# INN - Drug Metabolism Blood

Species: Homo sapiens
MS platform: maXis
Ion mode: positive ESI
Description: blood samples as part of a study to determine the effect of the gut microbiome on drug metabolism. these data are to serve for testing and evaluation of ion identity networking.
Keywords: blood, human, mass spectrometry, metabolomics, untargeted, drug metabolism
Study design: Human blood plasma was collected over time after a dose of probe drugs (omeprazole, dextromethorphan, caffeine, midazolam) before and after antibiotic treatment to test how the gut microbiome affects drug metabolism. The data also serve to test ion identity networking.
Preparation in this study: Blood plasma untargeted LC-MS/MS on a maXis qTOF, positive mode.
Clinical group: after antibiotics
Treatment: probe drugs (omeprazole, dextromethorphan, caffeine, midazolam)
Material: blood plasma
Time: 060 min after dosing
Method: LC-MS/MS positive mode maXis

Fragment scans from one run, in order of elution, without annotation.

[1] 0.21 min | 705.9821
602.0129 5
644.0110 100
645.0146 19
705.9871 15

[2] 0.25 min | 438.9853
80.9460 9
160.0360 4
196.8662 4
381.0229 23
390.9834 4
398.9928 5
403.0101 100
404.0134 13
405.0256 4
438.9901 7

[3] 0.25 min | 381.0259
80.9471 10
82.9449 5
198.8602 11
199.9912 13
203.0523 100
204.0572 6
214.8909 5
226.0082 6
255.0364 9
381.0252 64

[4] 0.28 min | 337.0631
132.0040 3
138.0528 3
178.0098 2
203.0757 5
204.0254 12
221.0879 2
233.0551 4
247.0667 3
279.0564 11
337.0630 100

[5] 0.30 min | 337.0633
132.0029 2
138.0531 3
146.0175 2
178.0090 3
203.0767 5
204.0248 11
233.0495 2
247.0669 2
279.0564 12
337.0629 100

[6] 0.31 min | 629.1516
315.0811 15
337.0627 100
338.0644 10
629.1516 7

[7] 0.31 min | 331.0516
80.9454 6
181.0628 6
183.0426 7
203.0536 8
217.0874 5
243.0708 10
269.0461 10
287.0569 26
305.0648 33
331.0533 100

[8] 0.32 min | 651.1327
269.0501 7
315.0815 100
316.0826 19
317.0913 5
359.0438 76
360.0488 11
651.1345 38

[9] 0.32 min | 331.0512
128.0017 6
138.0229 7
181.0669 5
199.0756 8
225.0562 12
243.0653 19
269.0458 15
287.0566 21
305.0683 24
331.0516 100

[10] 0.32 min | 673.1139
203.0555 4
315.0813 81
316.0810 6
337.0619 59
338.0663 9
359.0509 8
381.0262 19
454.9502 4
671.0853 5
673.1154 100

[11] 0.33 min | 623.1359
269.0446 11
287.0589 17
331.0475 100
332.0478 23
333.9569 9
349.0530 18
475.9945 13
540.0033 57
558.0167 12
623.1352 40

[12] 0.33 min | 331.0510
183.0463 4
201.0306 3
208.0514 4
225.0562 14
243.0645 8
261.0782 4
269.0455 14
287.0588 26
305.0689 18
331.0521 100

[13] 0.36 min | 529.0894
233.0572 4
269.0495 3
279.0564 4
337.0618 100
338.0662 11
353.0229 5
359.0444 20

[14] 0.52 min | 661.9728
315.0356 13
315.0802 14
337.0647 32
431.5006 10
549.0480 11
558.0023 11
599.9538 13
611.9382 13
622.0356 15
659.9810 100

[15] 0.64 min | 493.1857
120.0828 27
164.9175 7
166.0878 100
221.0377 7
327.0101 9
331.0535 11
333.9814 7
372.0768 11
376.0162 8
396.9903 8

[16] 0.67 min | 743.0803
153.0207 19
334.8955 9
372.0635 14
383.0486 8
403.0134 10
455.9918 8
643.9391 8
644.0102 100
645.0034 8
651.0119 9

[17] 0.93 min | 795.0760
171.0637 14
174.0504 15
323.7548 10
417.0176 13
477.5143 13
644.0053 100
645.0172 21
646.0096 10
747.0151 10
748.8049 10

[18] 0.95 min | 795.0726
171.0662 9
171.1051 7
174.0536 12
175.0933 6
254.9853 5
643.9505 8
644.0117 100
645.0252 17
688.9219 5
706.0170 5

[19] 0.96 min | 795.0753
169.0669 4
174.0544 13
175.0324 3
627.8303 3
643.9364 7
644.0139 100
645.0107 17
646.0089 6
729.9545 3
731.9400 4

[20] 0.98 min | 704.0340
255.0193 4
308.0062 4
448.5320 3
506.7896 3
511.8913 4
523.8044 4
524.0240 4
603.0175 4
644.0094 100
645.0135 27

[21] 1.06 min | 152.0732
78.9956 6
93.9933 11
110.0588 6
115.1155 5
134.0606 4
152.0718 100

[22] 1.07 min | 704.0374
380.1472 4
459.9753 3
556.8378 5
602.0439 4
643.8833 6
644.0096 100
644.9673 3
645.0141 12
646.0253 7
656.7717 3

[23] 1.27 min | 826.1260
135.0042 8
188.0722 15
205.1005 34
206.1071 25
621.8934 8
622.0268 100
623.0327 9
624.0375 16
644.0067 18
709.9999 7

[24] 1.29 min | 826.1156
142.0673 4
188.0716 14
205.0695 4
205.0982 24
622.0278 100
623.0317 15

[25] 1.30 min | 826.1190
188.0729 23
205.0991 30
206.0992 4
622.0292 100
623.0308 21
644.0035 3

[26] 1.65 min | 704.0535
84.0810 10
438.5295 5
502.9985 6
569.4489 5
634.2626 6
643.9272 8
644.0120 100
644.1838 5
645.0072 29
646.0106 7

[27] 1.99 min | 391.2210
175.0333 12
192.0777 20
204.9486 12
216.9147 12
218.0500 15
324.2138 14
331.1080 12
355.7041 28
358.0097 12
391.2190 100

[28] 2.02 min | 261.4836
111.0773 27
136.0845 29
158.0947 19
175.1229 56
176.1210 25
181.1090 100
192.0780 37
193.0820 23
209.1012 50
212.1040 23

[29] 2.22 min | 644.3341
187.0592 85
192.9125 72
195.0748 81
230.1265 100
232.1164 59
315.0003 65
325.1568 78
406.1138 67
428.1369 67
577.2819 70

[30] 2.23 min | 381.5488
86.0958 100
157.1337 42
169.1071 5
185.1293 15
214.1598 5
299.6757 5
344.1859 6
357.7245 81
358.2266 15
361.2191 7

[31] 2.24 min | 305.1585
133.0506 8
246.9790 5
286.1091 5
303.2012 5
305.1564 100

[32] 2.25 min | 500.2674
172.0825 16
322.1682 27
327.6544 15
334.1536 16
362.6817 13
428.2415 17
462.2513 18
478.2624 14
495.1285 21
500.2692 100

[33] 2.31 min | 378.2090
98.0583 21
169.1348 24
197.1311 34
288.1729 24
328.6749 100
329.1814 35
334.1986 12
335.1923 11
376.1752 9
378.2078 52

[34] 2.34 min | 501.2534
104.0528 34
188.0718 16
232.9903 32
233.0997 95
261.0915 42
262.0929 17
389.2596 28
390.9682 17
486.9212 16
501.2531 100

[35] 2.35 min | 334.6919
86.0941 66
90.0548 84
188.0654 15
197.1073 15
234.1290 28
260.1143 19
276.1705 100
278.1282 21
296.1415 24
334.6892 15

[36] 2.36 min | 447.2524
129.1033 79
131.1201 32
216.0980 57
328.6716 79
328.7115 71
329.1767 100
329.2151 32
333.1905 38
334.1998 31
441.9113 32

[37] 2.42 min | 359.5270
86.0592 11
120.0809 100
157.1045 10
170.1089 9
175.1173 19
210.1252 34
254.1634 27
322.1926 32
329.6707 21
353.8567 19

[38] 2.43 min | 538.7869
175.1165 7
305.1617 8
491.6909 5
510.2719 5
530.2778 10
535.9592 5
536.2888 4
536.6296 6
537.2660 5
538.7870 100

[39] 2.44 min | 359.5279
86.0607 18
120.0796 100
175.1204 41
210.1256 61
217.1358 17
254.1637 17
305.1586 15
322.1871 22
323.1865 14
353.8533 20

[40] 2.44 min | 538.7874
157.1051 8
159.0915 7
402.2136 22
423.1963 7
460.7298 10
529.7798 16
533.0680 8
536.1285 10
536.2956 13
538.7845 100

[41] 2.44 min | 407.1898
182.9792 10
201.1529 14
231.1017 10
276.9733 8
284.9762 11
300.8854 10
306.0033 9
365.2092 9
391.2054 9
407.1891 100

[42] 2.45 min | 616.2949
159.0775 46
187.0714 94
287.9463 50
331.9483 29
540.0093 47
610.2892 64
610.6182 100
610.9596 28
610.9913 31
616.2981 59

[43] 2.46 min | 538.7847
156.0134 11
244.1297 12
271.0380 40
345.0645 14
363.0168 14
375.0359 14
419.2338 12
479.2622 21
530.2647 12
538.7845 100

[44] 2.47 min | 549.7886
110.0721 10
159.0901 4
175.1197 8
216.1016 3
271.1752 4
296.1513 12
297.1543 8
306.1176 6
324.1481 11
549.7886 100

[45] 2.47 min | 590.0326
240.1336 96
497.1927 68
568.8174 58
577.0161 68
578.3006 71
585.5319 79
585.7778 100
586.0388 66
586.2790 83
590.0264 61

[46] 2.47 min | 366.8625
86.0946 80
110.0716 65
130.0640 53
173.1301 80
175.1194 51
201.1494 31
288.2048 84
296.1543 64
324.1463 66
360.8600 100

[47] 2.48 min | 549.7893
110.0703 17
159.0952 4
216.1002 4
296.1551 11
325.1474 4
341.1863 4
435.1764 3
488.3275 3
541.2842 5
549.7875 100

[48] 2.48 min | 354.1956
120.0808 100
162.1149 20
175.1216 22
195.1138 15
210.1249 41
217.1333 19
254.1585 32
321.6723 23
322.1839 23
348.1916 33

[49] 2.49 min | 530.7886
86.0939 9
157.1339 10
175.1190 8
185.1319 6
315.0005 4
452.5167 4
515.7951 4
522.2853 5
523.2498 4
530.7856 100

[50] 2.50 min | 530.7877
120.0849 5
157.1331 12
175.1227 8
185.1301 10
401.1974 5
431.2148 5
511.2811 5
517.6183 6
522.7592 6
530.7878 100

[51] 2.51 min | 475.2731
86.0951 17
157.1342 22
183.1500 10
185.1294 14
211.1467 6
357.7247 34
358.2227 13
413.8993 100
414.2333 63
414.9010 4

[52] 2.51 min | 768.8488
187.0726 11
274.1053 14
445.2529 19
460.1695 7
574.2943 19
645.3287 25
646.3277 11
758.4183 15
759.4249 8
768.8501 100

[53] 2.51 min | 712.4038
169.1007 4
183.1496 4
425.7430 4
595.3560 6
607.6680 4
620.3383 8
620.8517 4
621.3425 5
644.0036 4
712.4034 100

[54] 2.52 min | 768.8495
175.1193 3
187.0748 5
313.1138 4
445.2561 10
460.1679 5
574.2940 11
645.3365 17
646.3284 4
758.4191 11
768.8487 100

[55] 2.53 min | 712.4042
197.1314 6
274.0893 10
340.2133 6
456.2538 10
456.7618 6
533.9570 6
657.4883 7
710.3668 8
710.7257 7
712.4061 100

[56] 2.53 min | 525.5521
112.0858 10
141.0639 10
201.1346 12
288.1538 12
331.1352 12
411.0305 10
463.5380 12
511.5839 15
524.0272 11
525.5526 100

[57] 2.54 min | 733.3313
136.0752 16
182.0836 34
239.1038 24
242.0780 10
389.1338 16
445.2566 10
561.1832 10
574.2948 14
645.3333 33
733.3287 100

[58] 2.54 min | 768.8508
187.0726 13
274.1060 12
331.1411 6
445.2509 14
574.2988 7
575.3134 5
645.3339 27
646.3398 11
758.4108 12
768.8504 100

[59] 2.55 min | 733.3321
136.0740 29
182.0800 30
185.0560 16
239.1044 20
242.0733 15
359.1194 12
574.2930 22
646.3340 12
725.3358 12
733.3308 100

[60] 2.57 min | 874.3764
145.0670 12
149.0184 10
213.0521 9
215.1144 9
497.2024 11
527.2705 19
683.2802 13
741.3134 9
865.3952 10
874.3710 100

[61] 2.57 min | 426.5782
110.0708 58
120.0805 100
212.1164 19
257.1408 19
267.1474 28
285.1347 51
295.1444 25
350.2331 28
414.1907 38
415.1965 27

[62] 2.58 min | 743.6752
240.1369 8
382.1700 10
497.2033 10
654.6304 8
680.3454 11
732.3308 7
737.6700 5
738.0049 13
738.3381 8
743.6749 100

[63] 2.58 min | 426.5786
110.0721 67
120.0813 89
129.1025 50
257.1382 51
285.1377 100
350.2267 38
370.2517 37
393.8879 38
414.1924 83
415.1931 44

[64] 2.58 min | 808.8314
256.0933 25
388.2375 15
445.2535 21
500.9146 18
574.2941 16
596.1951 14
645.3519 22
667.3085 16
758.4213 20
808.8226 100

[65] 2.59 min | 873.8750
213.1000 25
443.1961 23
498.1771 26
731.7618 23
733.7905 27
740.2809 21
792.3524 23
806.9052 24
871.6838 21
873.8771 100

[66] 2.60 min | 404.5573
86.0953 51
110.0708 26
159.0908 26
166.0645 28
173.1289 39
175.1185 26
251.1506 51
271.1783 27
288.2063 100
401.2906 55

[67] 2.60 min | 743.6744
268.1210 16
404.1563 14
578.3315 13
654.6246 13
680.3415 29
680.8792 14
740.2001 48
740.5377 48
740.7093 61
743.6744 100

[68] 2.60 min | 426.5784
86.0987 45
120.0829 100
192.1117 33
257.1364 44
267.1487 61
285.1378 34
303.9285 43
385.9137 36
393.8786 33
415.1936 44

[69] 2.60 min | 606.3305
166.0621 19
175.1231 8
202.1303 7
223.1563 18
234.1250 11
251.1523 35
437.2349 7
549.7881 36
550.7947 7
606.3306 100

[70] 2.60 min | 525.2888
157.1344 12
226.1242 8
234.1299 7
242.1523 7
301.8589 7
317.0187 9
317.9532 8
400.6671 10
507.2961 8
525.2898 100

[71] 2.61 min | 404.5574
86.0955 63
159.0913 20
166.0611 32
173.1276 31
175.1188 40
234.1236 24
251.1509 83
271.1768 21
288.2047 100
401.2889 76

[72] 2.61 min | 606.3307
166.0612 19
167.0657 5
178.1375 6
223.1506 6
251.1522 21
254.1453 6
297.1628 5
549.7888 19
550.2848 7
606.3313 100

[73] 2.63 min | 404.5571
86.0959 66
110.0698 32
173.1299 33
175.1202 54
251.1534 75
271.1769 48
288.2037 100
296.1536 26
398.8878 32
401.2860 84

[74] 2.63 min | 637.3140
86.0961 29
110.0711 27
157.1345 100
185.1298 66
632.8132 53
634.7595 25
634.8962 87
635.0299 27
635.1806 26
637.3114 44

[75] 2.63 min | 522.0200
86.0948 16
173.1283 100
174.1345 14
175.1183 14
201.0863 21
201.1252 46
252.1093 16
297.1630 10
447.7034 8
486.5862 22

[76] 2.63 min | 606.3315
188.0867 11
195.0859 12
251.1518 21
355.1302 12
432.8380 12
543.3546 16
545.6889 11
549.7863 36
595.3094 11
606.3339 100

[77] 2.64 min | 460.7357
263.1423 100
264.1454 11
272.1586 8
350.1714 10
351.0180 6
378.2047 9
378.6934 6
407.2022 5
451.7290 6
460.7317 16

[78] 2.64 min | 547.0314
127.0879 69
197.1315 100
213.0857 83
242.1487 90
367.2411 79
412.2538 81
419.2402 88
540.2562 96
541.5942 81
542.5260 78

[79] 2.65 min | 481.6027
129.0995 56
147.1110 32
260.1442 48
269.1241 100
274.0552 38
326.1878 34
416.1987 71
465.1971 36
472.7362 40
479.8146 63

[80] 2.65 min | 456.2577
99.0555 10
110.0709 7
117.0649 8
145.0612 12
169.0982 23
209.1450 8
396.2223 8
408.2429 100
408.9102 29
421.2619 10

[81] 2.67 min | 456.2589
117.0651 15
141.1035 15
145.0615 20
169.0970 17
308.1724 7
408.2411 100
408.9094 22
409.2386 7
414.2498 7
421.2549 10

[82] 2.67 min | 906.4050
198.1251 18
226.1174 15
261.0933 12
375.1722 100
401.2029 15
439.2199 12
532.2448 23
847.6526 14
904.4694 79
906.3991 74

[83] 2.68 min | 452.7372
120.0820 22
175.1184 10
254.1613 9
263.1415 100
321.6755 15
350.1806 15
370.2055 14
370.6972 13
408.2404 36
452.7408 15

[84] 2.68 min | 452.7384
169.1000 7
263.1411 100
264.1447 20
321.6705 11
350.1750 12
361.1929 13
370.2030 17
408.2398 26
443.7286 9
452.7397 21

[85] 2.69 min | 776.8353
246.1593 47
333.1914 95
480.2604 100
684.3490 80
740.2823 46
767.8356 29
768.3351 49
768.8216 29
769.3276 38
776.8362 38

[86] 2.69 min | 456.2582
169.0977 18
263.1394 61
264.1436 21
265.1542 17
408.2466 100
408.9072 43
409.2470 20
435.3524 16
453.3455 16
453.7378 16

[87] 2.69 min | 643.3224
173.1289 100
195.0855 20
201.1238 68
223.1562 15
272.1685 21
401.2027 20
514.2805 17
580.2795 21
625.3184 21
643.3218 42

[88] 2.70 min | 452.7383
263.1408 100
264.1450 17
295.0511 9
299.1606 9
321.6730 15
350.1704 13
356.1992 11
370.2039 22
370.7098 10
452.7440 16

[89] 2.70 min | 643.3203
84.0437 19
173.0912 30
173.1267 100
201.1270 52
234.0988 23
252.1066 20
401.2077 24
512.1967 19
565.2798 26
625.8179 20

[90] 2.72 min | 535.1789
86.0955 19
279.0870 100
280.0864 42
323.0456 8
340.0693 22
358.2214 16
360.0859 8
485.9832 10
530.4946 9
532.0271 9

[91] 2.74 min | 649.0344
129.1027 56
173.1310 56
223.1550 100
457.2435 53
460.7959 56
475.3141 50
495.8014 45
504.5019 55
524.2584 52
609.3387 75

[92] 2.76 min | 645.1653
105.0673 39
216.1007 100
328.7057 34
329.2119 29
377.2406 29
391.2411 42
637.7251 29
638.1082 44
642.6591 43
645.1577 39

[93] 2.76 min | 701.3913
297.1093 6
334.1593 6
371.1402 5
562.8443 7
563.6957 5
643.5308 6
643.9431 7
644.0110 100
645.0029 11
646.0086 6

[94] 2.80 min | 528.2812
86.0953 100
132.1022 59
245.1837 20
246.1884 8
251.1488 19
316.1319 11
397.1893 12
437.2405 9
454.7285 9
528.2802 11

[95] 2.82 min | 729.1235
87.0536 15
295.0379 14
414.7324 15
428.2198 21
486.5872 14
529.2648 14
590.4215 15
720.1288 17
721.0091 18
729.1226 100

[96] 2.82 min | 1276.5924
187.1413 7
344.1830 16
453.1772 7
457.2713 11
471.1855 12
1048.4568 7
1048.9471 8
1169.5165 15
1170.5264 8
1276.5848 100

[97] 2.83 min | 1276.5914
344.1848 20
457.2575 12
471.1925 5
725.3873 6
1047.9636 15
1048.4541 10
1105.5468 6
1169.4911 13
1170.5293 11
1276.5944 100

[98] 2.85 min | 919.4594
172.0770 9
227.1120 9
252.1121 7
274.0845 6
737.8304 7
775.7296 7
833.5338 7
861.0241 7
915.6569 13
919.4508 100

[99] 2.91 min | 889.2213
120.0838 37
201.0888 33
212.1117 35
217.0843 56
398.1595 31
584.8342 32
685.3665 39
686.3543 32
841.0156 44
889.2156 100

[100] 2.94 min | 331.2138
91.0496 6
172.9795 7
182.0575 6
188.0745 7
250.0856 7
273.1163 10
295.2064 14
301.1211 17
328.9894 8
331.2122 100
